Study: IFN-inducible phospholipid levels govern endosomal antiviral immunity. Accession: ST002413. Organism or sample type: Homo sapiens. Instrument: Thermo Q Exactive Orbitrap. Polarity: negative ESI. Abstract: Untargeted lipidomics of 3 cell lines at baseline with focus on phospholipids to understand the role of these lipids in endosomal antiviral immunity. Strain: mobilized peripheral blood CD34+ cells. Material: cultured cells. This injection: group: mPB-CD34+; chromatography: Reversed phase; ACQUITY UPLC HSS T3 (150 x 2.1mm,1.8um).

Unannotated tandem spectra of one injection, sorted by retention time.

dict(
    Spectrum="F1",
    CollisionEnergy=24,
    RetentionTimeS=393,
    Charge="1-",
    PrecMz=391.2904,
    peakList=[(59.013, 100), (60.016, 4), (106.968, 2), (127.994, 2)]
)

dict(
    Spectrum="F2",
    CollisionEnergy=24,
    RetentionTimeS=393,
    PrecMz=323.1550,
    peakList=[(323.156, 100), (191.057, 43), (61.987, 33), (309.313, 27), (123.094, 25), (147.812, 24)]
)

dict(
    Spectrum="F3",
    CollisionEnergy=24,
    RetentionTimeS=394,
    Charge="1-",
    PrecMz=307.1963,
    peakList=[(307.195, 100), (141.016, 20), (225.842, 17), (225.139, 15), (50.925, 12)]
)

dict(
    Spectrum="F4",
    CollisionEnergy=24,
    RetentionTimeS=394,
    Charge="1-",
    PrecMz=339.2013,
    peakList=[(339.201, 100), (337.207, 10), (183.012, 1), (243.156, 1), (70.979, 1), (214.170, 1), (80.113, 1), (53.917, 1)]
)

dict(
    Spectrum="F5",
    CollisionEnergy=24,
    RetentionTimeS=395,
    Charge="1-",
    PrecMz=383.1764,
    peakList=[(59.012, 100), (323.154, 31), (325.186, 12), (319.023, 10), (165.034, 9)]
)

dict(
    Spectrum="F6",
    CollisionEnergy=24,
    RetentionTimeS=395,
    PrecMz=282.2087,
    peakList=[(282.209, 100), (97.015, 47), (61.987, 31), (139.892, 27), (214.140, 24), (77.095, 23)]
)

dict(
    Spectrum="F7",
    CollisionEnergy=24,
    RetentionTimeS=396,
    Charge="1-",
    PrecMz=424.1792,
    peakList=[(339.201, 100), (340.205, 21), (61.987, 18), (308.694, 14), (362.996, 14), (339.662, 12), (168.815, 12), (350.917, 12), (101.090, 11)]
)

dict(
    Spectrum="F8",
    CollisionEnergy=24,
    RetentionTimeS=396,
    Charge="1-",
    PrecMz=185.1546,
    peakList=[(185.154, 100), (115.919, 27), (141.128, 12), (88.065, 12), (141.091, 11), (83.024, 9), (62.086, 9), (59.012, 8)]
)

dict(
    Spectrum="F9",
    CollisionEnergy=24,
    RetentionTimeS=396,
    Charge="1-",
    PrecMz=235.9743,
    peakList=[(59.013, 100), (191.984, 6), (207.951, 4), (92.075, 3), (61.987, 3), (129.136, 2), (233.114, 2), (111.094, 2)]
)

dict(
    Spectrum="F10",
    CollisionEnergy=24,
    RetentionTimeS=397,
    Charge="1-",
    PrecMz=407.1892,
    peakList=[(339.201, 100), (325.184, 38), (340.205, 22), (92.072, 18), (262.330, 14), (306.299, 13), (234.237, 13), (345.141, 12), (297.882, 12), (201.926, 12)]
)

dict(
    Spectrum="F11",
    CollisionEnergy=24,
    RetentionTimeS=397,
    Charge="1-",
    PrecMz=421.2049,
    peakList=[(339.202, 100), (340.205, 21), (290.949, 10), (113.846, 10), (97.072, 9), (70.076, 8)]
)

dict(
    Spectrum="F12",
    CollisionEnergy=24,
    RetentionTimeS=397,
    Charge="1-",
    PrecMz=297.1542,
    peakList=[(297.154, 100), (272.816, 3), (277.023, 3), (272.276, 3), (200.767, 3), (124.977, 2), (152.002, 2)]
)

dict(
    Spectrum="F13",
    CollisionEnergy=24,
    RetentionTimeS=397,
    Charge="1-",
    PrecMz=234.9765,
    peakList=[(59.013, 100), (191.984, 9), (207.953, 4), (208.950, 3), (234.976, 3), (92.075, 3), (146.076, 2), (199.202, 2)]
)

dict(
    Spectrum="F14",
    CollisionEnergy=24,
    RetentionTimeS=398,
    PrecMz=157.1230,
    peakList=[(115.920, 100), (157.123, 87), (100.932, 25), (113.925, 25), (59.012, 12), (57.974, 8), (98.938, 8), (113.096, 7), (130.040, 4)]
)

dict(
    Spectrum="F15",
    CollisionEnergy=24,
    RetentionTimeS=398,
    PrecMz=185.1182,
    peakList=[(185.118, 100), (115.920, 30), (69.097, 11)]
)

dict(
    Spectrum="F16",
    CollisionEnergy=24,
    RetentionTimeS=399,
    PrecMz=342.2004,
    peakList=[(340.204, 100), (342.201, 11), (59.012, 6)]
)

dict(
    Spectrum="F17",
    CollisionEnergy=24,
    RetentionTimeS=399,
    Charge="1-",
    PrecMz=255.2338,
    peakList=[(255.233, 100), (253.217, 1)]
)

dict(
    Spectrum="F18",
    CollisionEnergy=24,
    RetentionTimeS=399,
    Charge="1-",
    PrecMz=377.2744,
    peakList=[(55.909, 100), (99.895, 99), (215.784, 96), (163.876, 91), (121.890, 85), (51.957, 80), (59.909, 77)]
)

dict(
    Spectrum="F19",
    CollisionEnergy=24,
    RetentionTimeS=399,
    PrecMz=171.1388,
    peakList=[(171.139, 100), (127.112, 30), (89.023, 25), (154.947, 23), (99.080, 15), (61.987, 15), (153.091, 11), (157.205, 11), (53.988, 7)]
)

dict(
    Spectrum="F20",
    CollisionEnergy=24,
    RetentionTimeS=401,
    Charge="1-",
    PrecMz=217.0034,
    peakList=[(59.012, 100), (174.992, 52), (217.002, 44), (171.885, 22), (215.009, 11), (92.075, 10), (116.927, 8), (61.987, 7), (182.862, 6), (139.169, 6)]
)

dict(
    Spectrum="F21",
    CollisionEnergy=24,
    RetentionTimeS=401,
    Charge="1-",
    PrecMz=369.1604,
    peakList=[(237.733, 100), (246.005, 81), (201.246, 78), (52.961, 70)]
)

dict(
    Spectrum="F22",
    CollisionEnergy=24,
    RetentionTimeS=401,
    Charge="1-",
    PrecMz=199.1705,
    peakList=[(199.170, 100), (61.987, 15), (59.013, 9), (156.894, 7), (116.927, 6), (77.944, 5), (92.075, 5), (172.809, 5)]
)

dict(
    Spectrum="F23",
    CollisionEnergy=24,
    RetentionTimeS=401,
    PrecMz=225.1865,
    peakList=[(225.186, 100), (61.987, 26), (143.077, 23), (140.829, 22)]
)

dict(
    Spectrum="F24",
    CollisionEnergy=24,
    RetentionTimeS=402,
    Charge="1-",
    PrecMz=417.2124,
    peakList=[(417.210, 100), (86.878, 18), (309.076, 18), (152.021, 17), (109.870, 14)]
)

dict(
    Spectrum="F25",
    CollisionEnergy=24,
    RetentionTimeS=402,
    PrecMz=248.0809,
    peakList=[(248.081, 100), (184.003, 16), (241.080, 13), (64.961, 12), (70.878, 12)]
)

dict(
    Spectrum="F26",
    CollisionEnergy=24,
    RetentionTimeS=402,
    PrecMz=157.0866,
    peakList=[(115.920, 100), (100.932, 26), (157.086, 25), (113.925, 24), (59.012, 10), (113.096, 8), (57.974, 6), (116.927, 6), (139.075, 4), (89.023, 4)]
)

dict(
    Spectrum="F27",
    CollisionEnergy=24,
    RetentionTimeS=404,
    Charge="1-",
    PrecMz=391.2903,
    peakList=[(59.013, 100), (233.028, 2), (268.082, 2)]
)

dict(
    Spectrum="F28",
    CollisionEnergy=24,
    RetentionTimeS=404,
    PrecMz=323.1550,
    peakList=[(323.156, 100), (191.057, 56), (114.940, 29), (227.266, 26), (312.915, 25), (176.805, 23), (233.807, 22)]
)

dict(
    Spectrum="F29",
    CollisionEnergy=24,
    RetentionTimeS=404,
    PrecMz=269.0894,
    peakList=[(59.013, 100), (267.234, 36), (129.131, 20), (54.069, 13)]
)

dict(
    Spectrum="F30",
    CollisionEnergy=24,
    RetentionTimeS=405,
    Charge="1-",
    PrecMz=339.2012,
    peakList=[(339.201, 100), (183.011, 1)]
)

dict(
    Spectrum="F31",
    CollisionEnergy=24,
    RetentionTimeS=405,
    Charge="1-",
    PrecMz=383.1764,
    peakList=[(59.013, 100), (381.232, 31), (323.156, 23), (324.159, 14), (380.814, 10), (102.115, 9), (50.987, 8), (101.006, 8)]
)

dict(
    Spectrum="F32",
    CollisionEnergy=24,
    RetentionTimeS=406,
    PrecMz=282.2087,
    peakList=[(282.209, 100), (97.016, 33), (264.199, 33), (82.980, 26)]
)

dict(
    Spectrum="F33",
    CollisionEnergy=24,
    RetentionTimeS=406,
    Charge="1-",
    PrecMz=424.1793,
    peakList=[(339.201, 100), (340.204, 33), (422.436, 13), (373.714, 11), (185.048, 10), (109.893, 10), (61.987, 10), (58.067, 8), (59.911, 8)]
)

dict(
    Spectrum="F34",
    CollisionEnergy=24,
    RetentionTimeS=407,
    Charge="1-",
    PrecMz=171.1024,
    peakList=[(171.102, 100), (127.112, 23), (83.024, 16), (154.947, 12), (89.023, 11), (92.074, 10), (61.987, 8), (86.882, 8), (140.967, 7)]
)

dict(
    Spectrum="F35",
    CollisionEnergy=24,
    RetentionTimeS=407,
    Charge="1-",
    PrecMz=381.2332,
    peakList=[(381.233, 100), (92.076, 9), (101.068, 6), (146.848, 5), (102.964, 5), (148.988, 5), (140.137, 5)]
)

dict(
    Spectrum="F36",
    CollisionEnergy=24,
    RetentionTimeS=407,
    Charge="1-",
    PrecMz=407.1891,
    peakList=[(339.200, 100), (325.186, 30), (92.075, 27), (94.024, 14)]
)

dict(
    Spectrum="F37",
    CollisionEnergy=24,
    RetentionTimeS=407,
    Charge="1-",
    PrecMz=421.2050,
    peakList=[(339.200, 100), (92.075, 25), (340.204, 16), (294.694, 10)]
)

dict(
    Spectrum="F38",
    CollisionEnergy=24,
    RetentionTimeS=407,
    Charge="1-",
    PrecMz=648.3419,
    peakList=[(61.987, 100), (532.511, 6), (599.775, 6), (484.272, 6), (218.166, 5), (85.019, 5), (587.383, 5), (78.086, 4)]
)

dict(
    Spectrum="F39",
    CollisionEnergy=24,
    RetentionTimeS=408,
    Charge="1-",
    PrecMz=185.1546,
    peakList=[(185.154, 100), (115.920, 26), (100.932, 15), (183.138, 15), (59.012, 13), (159.015, 11), (141.090, 9), (78.941, 9), (153.947, 8), (53.957, 7)]
)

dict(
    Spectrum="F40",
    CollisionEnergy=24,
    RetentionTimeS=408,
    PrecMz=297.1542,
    peakList=[(297.154, 100), (209.267, 3), (240.057, 3), (82.979, 3), (233.023, 3), (56.998, 2)]
)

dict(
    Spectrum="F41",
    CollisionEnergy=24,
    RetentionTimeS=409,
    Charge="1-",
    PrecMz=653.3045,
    peakList=[(653.300, 100), (423.404, 28), (107.081, 27), (465.858, 24), (68.891, 21)]
)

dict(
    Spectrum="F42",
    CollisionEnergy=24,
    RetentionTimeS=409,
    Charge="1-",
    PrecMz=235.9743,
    peakList=[(59.013, 100), (191.984, 6), (207.953, 4), (235.973, 2), (130.098, 2), (202.897, 2)]
)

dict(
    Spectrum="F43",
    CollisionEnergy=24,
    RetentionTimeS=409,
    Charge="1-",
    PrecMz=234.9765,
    peakList=[(59.013, 100), (191.984, 7), (234.977, 5), (233.155, 5), (207.952, 5), (129.020, 3), (194.898, 3), (72.905, 2)]
)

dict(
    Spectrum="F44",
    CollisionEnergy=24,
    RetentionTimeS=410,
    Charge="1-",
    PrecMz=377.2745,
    peakList=[(223.005, 100), (61.987, 95), (274.726, 87), (51.990, 74), (62.906, 71)]
)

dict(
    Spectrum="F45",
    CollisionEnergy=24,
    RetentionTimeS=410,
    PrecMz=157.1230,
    peakList=[(115.920, 100), (157.123, 66), (100.932, 33), (113.925, 28), (59.012, 9), (113.096, 7), (57.974, 6), (98.938, 6), (116.927, 4), (89.023, 3)]
)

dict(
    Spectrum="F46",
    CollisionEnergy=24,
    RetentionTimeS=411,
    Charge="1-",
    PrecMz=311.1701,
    peakList=[(311.170, 100), (183.012, 2), (92.988, 1)]
)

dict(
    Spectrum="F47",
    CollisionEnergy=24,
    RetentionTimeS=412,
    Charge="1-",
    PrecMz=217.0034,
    peakList=[(59.013, 100), (174.992, 54), (217.004, 50), (215.011, 17), (213.914, 8), (171.884, 7), (88.900, 6), (61.987, 6)]
)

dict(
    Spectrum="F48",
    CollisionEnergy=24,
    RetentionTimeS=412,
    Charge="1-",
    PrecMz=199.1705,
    peakList=[(199.170, 100), (61.987, 15), (116.927, 5), (109.034, 5), (94.057, 4)]
)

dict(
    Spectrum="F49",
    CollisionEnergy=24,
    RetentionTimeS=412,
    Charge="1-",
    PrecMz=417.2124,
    peakList=[(417.212, 100), (321.136, 7), (402.908, 7), (68.013, 6), (59.013, 6), (55.002, 5)]
)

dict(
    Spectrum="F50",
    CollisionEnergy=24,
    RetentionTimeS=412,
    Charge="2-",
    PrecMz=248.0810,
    peakList=[(248.081, 100), (111.401, 25), (80.396, 23), (263.348, 21), (235.629, 20), (365.087, 20), (71.807, 18), (63.116, 17), (54.502, 17), (71.148, 16)]
)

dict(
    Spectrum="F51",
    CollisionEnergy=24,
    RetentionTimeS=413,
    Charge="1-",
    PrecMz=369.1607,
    peakList=[(334.822, 100), (321.234, 85), (309.040, 84), (290.882, 82), (173.076, 78), (169.136, 76), (87.118, 72)]
)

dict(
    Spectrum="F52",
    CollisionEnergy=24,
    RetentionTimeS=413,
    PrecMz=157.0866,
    peakList=[(115.920, 100), (100.933, 26), (113.925, 21), (157.086, 19), (59.013, 13), (113.096, 7), (57.974, 7), (98.938, 6), (116.927, 4), (89.023, 4)]
)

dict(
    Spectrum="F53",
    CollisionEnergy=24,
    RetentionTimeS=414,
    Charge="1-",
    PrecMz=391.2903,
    peakList=[(59.013, 100), (60.016, 3), (331.270, 3), (61.987, 2), (178.910, 2)]
)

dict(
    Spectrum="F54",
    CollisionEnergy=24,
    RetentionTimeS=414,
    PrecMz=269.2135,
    peakList=[(269.214, 100), (59.013, 67), (267.234, 17), (131.914, 12), (50.070, 9)]
)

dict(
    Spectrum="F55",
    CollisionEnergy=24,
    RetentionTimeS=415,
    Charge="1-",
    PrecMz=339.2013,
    peakList=[(339.201, 100), (183.012, 1), (251.007, 1), (260.204, 1), (187.131, 1), (179.924, 1)]
)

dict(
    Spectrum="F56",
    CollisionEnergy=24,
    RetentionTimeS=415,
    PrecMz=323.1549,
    peakList=[(323.157, 100), (61.987, 38), (235.784, 34), (92.076, 33), (96.077, 28), (136.020, 28), (145.823, 27), (82.928, 26)]
)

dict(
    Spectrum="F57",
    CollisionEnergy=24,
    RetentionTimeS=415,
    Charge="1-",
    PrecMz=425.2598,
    peakList=[(425.259, 100), (339.201, 23), (195.873, 8), (106.978, 6), (151.145, 6), (226.937, 6), (339.081, 6), (59.957, 5)]
)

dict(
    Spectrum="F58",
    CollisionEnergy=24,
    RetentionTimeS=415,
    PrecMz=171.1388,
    peakList=[(171.138, 100), (127.112, 29), (89.023, 22), (154.946, 18), (127.075, 12), (153.091, 12), (83.024, 11), (169.123, 11), (61.987, 11), (97.856, 10)]
)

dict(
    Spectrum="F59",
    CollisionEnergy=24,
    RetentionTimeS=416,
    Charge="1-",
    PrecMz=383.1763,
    peakList=[(59.013, 100), (324.158, 16), (323.155, 15), (216.959, 11), (266.907, 11), (133.171, 9)]
)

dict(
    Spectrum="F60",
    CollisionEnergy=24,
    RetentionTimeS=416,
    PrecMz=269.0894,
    peakList=[(59.013, 100), (267.233, 21), (189.028, 16)]
)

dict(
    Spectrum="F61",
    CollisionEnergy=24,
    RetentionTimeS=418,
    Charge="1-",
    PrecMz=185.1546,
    peakList=[(185.154, 100), (115.920, 29), (116.927, 12), (59.012, 9), (141.091, 9), (183.139, 8), (159.015, 8), (110.887, 8), (80.051, 7), (56.985, 6)]
)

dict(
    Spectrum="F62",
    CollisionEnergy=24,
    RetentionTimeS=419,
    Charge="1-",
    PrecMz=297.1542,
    peakList=[(297.154, 100), (183.012, 4), (163.140, 3), (114.046, 3), (77.898, 2), (58.082, 2)]
)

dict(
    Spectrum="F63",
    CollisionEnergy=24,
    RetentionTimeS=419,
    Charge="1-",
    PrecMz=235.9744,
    peakList=[(59.013, 100), (191.983, 5), (207.953, 4), (190.986, 3), (143.151, 2)]
)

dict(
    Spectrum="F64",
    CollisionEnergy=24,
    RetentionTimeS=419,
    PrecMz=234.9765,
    peakList=[(59.013, 100), (207.953, 5), (191.984, 5), (175.962, 4), (233.156, 3), (92.076, 3), (61.987, 3), (234.976, 2), (92.071, 2), (182.068, 2)]
)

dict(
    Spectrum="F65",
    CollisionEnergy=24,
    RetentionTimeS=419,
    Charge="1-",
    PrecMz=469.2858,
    peakList=[(469.285, 100), (174.404, 16), (252.070, 11), (131.822, 10), (114.184, 9), (85.478, 9)]
)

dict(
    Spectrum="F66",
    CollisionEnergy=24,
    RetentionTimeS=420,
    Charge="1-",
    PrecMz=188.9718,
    peakList=[(160.976, 100), (188.971, 29), (146.960, 16), (59.013, 13), (61.987, 11)]
)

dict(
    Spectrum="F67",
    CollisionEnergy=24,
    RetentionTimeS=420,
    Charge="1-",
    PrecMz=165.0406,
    peakList=[(149.009, 100), (165.041, 40), (90.923, 13), (118.923, 10), (138.055, 10), (150.008, 9), (162.893, 8)]
)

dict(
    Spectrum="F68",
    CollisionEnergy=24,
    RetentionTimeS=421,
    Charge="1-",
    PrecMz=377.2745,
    peakList=[(104.643, 100), (80.076, 93), (132.496, 92), (77.885, 91), (56.629, 89), (60.803, 79), (74.567, 78)]
)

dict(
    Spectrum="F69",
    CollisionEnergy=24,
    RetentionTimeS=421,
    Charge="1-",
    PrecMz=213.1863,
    peakList=[(213.186, 100), (61.987, 10), (180.857, 4)]
)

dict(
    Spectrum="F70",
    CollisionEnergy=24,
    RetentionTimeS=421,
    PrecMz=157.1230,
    peakList=[(115.920, 100), (157.123, 69), (100.932, 30), (113.925, 26), (59.012, 8), (57.974, 8), (113.096, 6), (89.023, 6), (98.938, 6), (92.075, 5)]
)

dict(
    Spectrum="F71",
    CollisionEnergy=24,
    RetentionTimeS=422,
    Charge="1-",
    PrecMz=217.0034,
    peakList=[(59.013, 100), (174.992, 56), (217.003, 54), (61.987, 10), (215.010, 10), (175.028, 8), (199.852, 7), (92.075, 7), (139.902, 6), (147.973, 6)]
)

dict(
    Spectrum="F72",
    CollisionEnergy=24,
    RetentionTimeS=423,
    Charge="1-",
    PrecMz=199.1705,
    peakList=[(199.170, 100), (61.987, 14), (59.012, 10), (116.927, 8), (197.154, 8), (92.075, 6), (85.011, 6), (95.060, 5)]
)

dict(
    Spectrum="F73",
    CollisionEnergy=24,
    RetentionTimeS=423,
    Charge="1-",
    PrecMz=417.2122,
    peakList=[(417.211, 100), (92.076, 17), (374.271, 15), (360.446, 14), (113.988, 13), (72.909, 11), (51.895, 10)]
)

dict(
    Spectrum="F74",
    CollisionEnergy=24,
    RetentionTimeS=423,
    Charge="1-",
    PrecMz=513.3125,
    peakList=[(513.310, 100), (383.920, 25), (400.346, 24), (267.205, 22)]
)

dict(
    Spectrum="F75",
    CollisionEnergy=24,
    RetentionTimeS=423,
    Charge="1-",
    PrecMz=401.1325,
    peakList=[(269.034, 100), (128.915, 32), (182.844, 32), (66.007, 21), (66.941, 21), (61.987, 20)]
)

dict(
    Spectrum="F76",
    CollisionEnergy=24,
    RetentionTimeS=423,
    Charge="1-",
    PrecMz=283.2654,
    peakList=[(283.265, 100), (281.249, 5)]
)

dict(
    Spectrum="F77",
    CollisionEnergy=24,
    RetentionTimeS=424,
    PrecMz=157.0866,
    peakList=[(115.920, 100), (100.932, 40), (157.087, 23), (113.925, 17), (59.012, 13), (98.938, 7), (113.096, 7), (57.974, 6), (116.928, 4), (61.987, 3)]
)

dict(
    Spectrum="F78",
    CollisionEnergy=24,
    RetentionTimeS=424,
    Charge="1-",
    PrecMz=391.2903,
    peakList=[(59.013, 100), (339.705, 2)]
)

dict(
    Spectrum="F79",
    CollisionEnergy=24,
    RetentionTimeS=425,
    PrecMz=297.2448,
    peakList=[(297.244, 100), (146.131, 14)]
)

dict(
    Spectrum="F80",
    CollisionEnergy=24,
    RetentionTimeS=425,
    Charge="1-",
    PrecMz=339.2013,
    peakList=[(339.201, 100), (183.013, 1), (174.067, 1), (153.140, 1)]
)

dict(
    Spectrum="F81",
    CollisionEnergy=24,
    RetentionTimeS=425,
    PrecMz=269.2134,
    peakList=[(269.214, 100), (59.012, 57), (237.871, 20), (175.015, 14), (175.210, 14), (111.921, 14)]
)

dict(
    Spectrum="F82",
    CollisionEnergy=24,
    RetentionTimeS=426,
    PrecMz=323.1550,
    peakList=[(323.153, 100), (191.056, 28), (202.044, 19), (230.385, 18), (203.527, 18), (161.578, 18), (67.878, 16), (180.328, 16), (68.801, 15), (59.397, 13)]
)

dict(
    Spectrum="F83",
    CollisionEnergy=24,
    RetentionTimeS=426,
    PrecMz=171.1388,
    peakList=[(171.139, 100), (127.112, 17), (89.023, 16), (154.946, 13), (153.091, 9), (124.140, 8)]
)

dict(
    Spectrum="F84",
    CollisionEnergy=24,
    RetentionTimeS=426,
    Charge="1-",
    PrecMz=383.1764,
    peakList=[(59.013, 100), (323.154, 25), (325.181, 9), (271.249, 9), (313.097, 8), (303.730, 8), (59.909, 7)]
)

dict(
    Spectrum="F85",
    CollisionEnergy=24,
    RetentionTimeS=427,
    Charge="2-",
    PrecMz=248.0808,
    peakList=[(248.080, 100), (141.016, 16), (92.075, 16), (377.079, 13), (120.985, 13), (112.694, 12), (139.961, 12), (122.684, 12), (107.955, 11), (83.000, 10)]
)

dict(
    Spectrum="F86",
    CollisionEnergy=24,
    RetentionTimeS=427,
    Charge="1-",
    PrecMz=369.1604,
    peakList=[(92.074, 100), (68.070, 52), (207.052, 49), (79.064, 45), (77.984, 41), (87.044, 40), (61.987, 38)]
)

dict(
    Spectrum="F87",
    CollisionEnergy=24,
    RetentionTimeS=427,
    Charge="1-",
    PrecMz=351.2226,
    peakList=[(351.224, 100), (205.127, 15), (102.133, 13), (64.033, 12)]
)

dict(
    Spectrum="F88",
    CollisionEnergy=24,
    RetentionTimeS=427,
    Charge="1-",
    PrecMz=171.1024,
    peakList=[(171.102, 100), (127.112, 26), (71.049, 10), (125.096, 10), (83.024, 10), (92.074, 10), (153.091, 9), (89.955, 9), (89.023, 8), (61.987, 8)]
)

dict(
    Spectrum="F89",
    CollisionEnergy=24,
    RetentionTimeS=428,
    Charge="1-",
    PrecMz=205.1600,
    peakList=[(205.160, 100), (61.987, 9), (174.992, 8), (160.976, 7), (59.012, 4), (162.893, 4), (202.986, 3), (104.932, 3), (101.082, 2), (76.912, 2)]
)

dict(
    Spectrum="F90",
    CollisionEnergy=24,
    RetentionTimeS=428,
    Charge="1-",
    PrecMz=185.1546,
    peakList=[(185.154, 100), (115.920, 26), (141.091, 12), (133.933, 11), (137.016, 11), (72.056, 11), (100.933, 9)]
)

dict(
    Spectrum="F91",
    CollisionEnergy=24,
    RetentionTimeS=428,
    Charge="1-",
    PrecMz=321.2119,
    peakList=[(321.211, 100), (61.987, 11), (203.129, 9), (71.968, 9), (57.921, 8)]
)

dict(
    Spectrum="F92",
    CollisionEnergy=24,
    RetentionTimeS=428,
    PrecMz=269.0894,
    peakList=[(59.013, 100), (267.234, 36), (209.067, 23), (66.883, 15), (81.080, 15), (68.998, 14)]
)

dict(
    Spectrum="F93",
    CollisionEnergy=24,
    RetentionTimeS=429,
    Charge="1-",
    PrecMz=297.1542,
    peakList=[(297.154, 100), (233.107, 3), (238.744, 3), (260.291, 2), (63.084, 2)]
)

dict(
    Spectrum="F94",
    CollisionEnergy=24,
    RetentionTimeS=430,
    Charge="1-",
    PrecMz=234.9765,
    peakList=[(59.013, 100), (207.952, 5), (191.984, 5), (233.155, 4), (234.976, 3), (190.985, 3), (77.995, 2)]
)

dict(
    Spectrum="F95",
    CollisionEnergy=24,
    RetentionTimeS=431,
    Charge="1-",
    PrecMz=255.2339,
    peakList=[(255.233, 100), (253.217, 2)]
)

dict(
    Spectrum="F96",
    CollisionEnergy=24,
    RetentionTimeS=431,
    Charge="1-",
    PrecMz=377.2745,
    peakList=[(174.830, 100), (133.569, 89), (61.579, 82), (54.843, 76), (104.371, 75), (52.151, 66), (51.161, 58)]
)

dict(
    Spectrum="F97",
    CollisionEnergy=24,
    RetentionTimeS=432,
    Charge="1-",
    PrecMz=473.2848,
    peakList=[(473.283, 100), (274.916, 12), (345.920, 11), (61.987, 10), (55.964, 9), (70.937, 7)]
)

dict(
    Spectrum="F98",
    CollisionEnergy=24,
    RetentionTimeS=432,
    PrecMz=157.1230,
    peakList=[(115.920, 100), (157.123, 63), (100.932, 25), (113.925, 17), (59.013, 11), (57.974, 8), (98.938, 6), (113.096, 4), (130.040, 4), (89.023, 3)]
)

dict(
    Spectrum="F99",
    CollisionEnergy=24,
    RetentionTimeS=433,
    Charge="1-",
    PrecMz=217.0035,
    peakList=[(59.013, 100), (174.991, 56), (217.003, 35), (215.010, 15), (171.885, 15), (215.164, 10), (92.076, 9), (213.869, 9), (78.905, 8), (63.954, 7)]
)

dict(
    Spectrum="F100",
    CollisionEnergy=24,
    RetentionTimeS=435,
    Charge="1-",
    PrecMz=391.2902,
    peakList=[(59.013, 100)]
)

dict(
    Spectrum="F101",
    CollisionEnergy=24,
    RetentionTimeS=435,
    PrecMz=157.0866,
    peakList=[(115.920, 100), (100.932, 31), (113.925, 24), (157.086, 23), (59.012, 11), (116.927, 7), (57.974, 6), (98.938, 5), (139.076, 4), (155.071, 3)]
)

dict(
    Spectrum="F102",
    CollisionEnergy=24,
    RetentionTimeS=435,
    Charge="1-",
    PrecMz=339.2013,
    peakList=[(339.201, 100), (183.012, 1), (157.118, 1), (174.013, 1)]
)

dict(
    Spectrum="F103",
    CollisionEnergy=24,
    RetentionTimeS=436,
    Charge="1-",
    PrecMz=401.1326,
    peakList=[(269.034, 100), (121.320, 21), (325.014, 19), (72.712, 18), (85.135, 17), (51.047, 15)]
)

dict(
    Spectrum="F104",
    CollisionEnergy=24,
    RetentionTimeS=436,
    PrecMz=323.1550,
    peakList=[(323.155, 100), (191.057, 40), (187.991, 21), (88.121, 19), (63.932, 18), (115.838, 17)]
)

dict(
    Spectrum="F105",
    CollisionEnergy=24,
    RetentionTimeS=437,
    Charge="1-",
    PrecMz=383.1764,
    peakList=[(59.013, 100), (323.153, 27), (324.154, 11), (297.153, 11), (131.885, 11), (304.076, 10)]
)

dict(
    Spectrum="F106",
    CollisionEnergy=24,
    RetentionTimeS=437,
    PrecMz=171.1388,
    peakList=[(171.139, 100), (127.112, 28), (89.023, 20), (59.012, 15), (154.947, 14), (169.085, 12), (165.127, 10), (92.076, 9), (61.987, 9)]
)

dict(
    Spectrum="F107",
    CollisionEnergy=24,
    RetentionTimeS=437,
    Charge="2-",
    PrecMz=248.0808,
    peakList=[(248.079, 100), (266.432, 19), (451.801, 18), (154.550, 17), (100.168, 16), (99.005, 16), (283.146, 16), (186.397, 15), (117.697, 15), (63.396, 14)]
)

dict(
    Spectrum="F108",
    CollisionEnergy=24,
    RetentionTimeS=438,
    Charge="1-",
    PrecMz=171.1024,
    peakList=[(171.102, 100), (127.112, 24), (89.023, 21), (125.096, 10), (125.891, 10), (103.955, 9), (83.023, 8), (61.987, 8), (155.000, 8), (65.913, 7)]
)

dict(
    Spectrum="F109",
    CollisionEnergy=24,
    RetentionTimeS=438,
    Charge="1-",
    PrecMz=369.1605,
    peakList=[(321.315, 100), (77.643, 89), (56.634, 88), (114.725, 86), (80.055, 86), (53.140, 84), (88.795, 82), (118.464, 81), (66.366, 75), (62.105, 71)]
)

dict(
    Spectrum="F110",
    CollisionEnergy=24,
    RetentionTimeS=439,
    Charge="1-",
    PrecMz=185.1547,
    peakList=[(185.154, 100), (115.920, 38), (61.987, 14), (59.012, 14), (67.034, 10), (116.862, 9)]
)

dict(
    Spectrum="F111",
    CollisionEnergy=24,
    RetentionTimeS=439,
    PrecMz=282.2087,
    peakList=[(282.208, 100), (97.016, 63), (239.202, 53), (243.782, 37)]
)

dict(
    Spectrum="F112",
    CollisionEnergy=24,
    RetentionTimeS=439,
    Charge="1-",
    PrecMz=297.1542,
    peakList=[(297.154, 100), (295.229, 4), (268.866, 3)]
)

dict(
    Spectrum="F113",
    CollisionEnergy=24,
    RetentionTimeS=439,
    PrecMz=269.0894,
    peakList=[(59.012, 100), (267.232, 23), (210.815, 18), (116.137, 18), (84.056, 17), (174.821, 17), (66.094, 17), (84.915, 15)]
)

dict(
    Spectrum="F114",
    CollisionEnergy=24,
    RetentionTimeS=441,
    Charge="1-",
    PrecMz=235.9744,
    peakList=[(59.013, 100), (191.983, 6), (235.974, 4), (208.949, 3), (190.988, 3), (230.815, 3), (207.954, 2), (61.987, 2)]
)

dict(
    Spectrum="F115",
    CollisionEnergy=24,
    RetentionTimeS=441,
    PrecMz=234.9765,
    peakList=[(59.013, 100), (207.952, 8), (191.983, 7), (202.014, 3), (131.876, 3), (234.977, 3), (233.156, 3), (60.016, 3), (157.898, 3), (111.854, 3)]
)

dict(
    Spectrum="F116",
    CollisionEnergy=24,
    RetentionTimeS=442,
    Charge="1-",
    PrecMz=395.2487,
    peakList=[(395.250, 100), (311.170, 52), (59.012, 30), (61.987, 25), (358.268, 15), (142.963, 12), (70.921, 11)]
)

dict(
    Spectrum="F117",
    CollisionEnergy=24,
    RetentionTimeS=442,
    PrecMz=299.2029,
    peakList=[(297.154, 100), (299.203, 71), (297.244, 15), (217.002, 9), (59.012, 8), (164.053, 7), (119.151, 6), (58.909, 6), (80.970, 6), (57.945, 6)]
)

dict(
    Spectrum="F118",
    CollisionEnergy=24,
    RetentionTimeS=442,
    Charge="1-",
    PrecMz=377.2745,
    peakList=[(94.938, 100), (115.847, 86), (92.075, 85), (129.869, 81)]
)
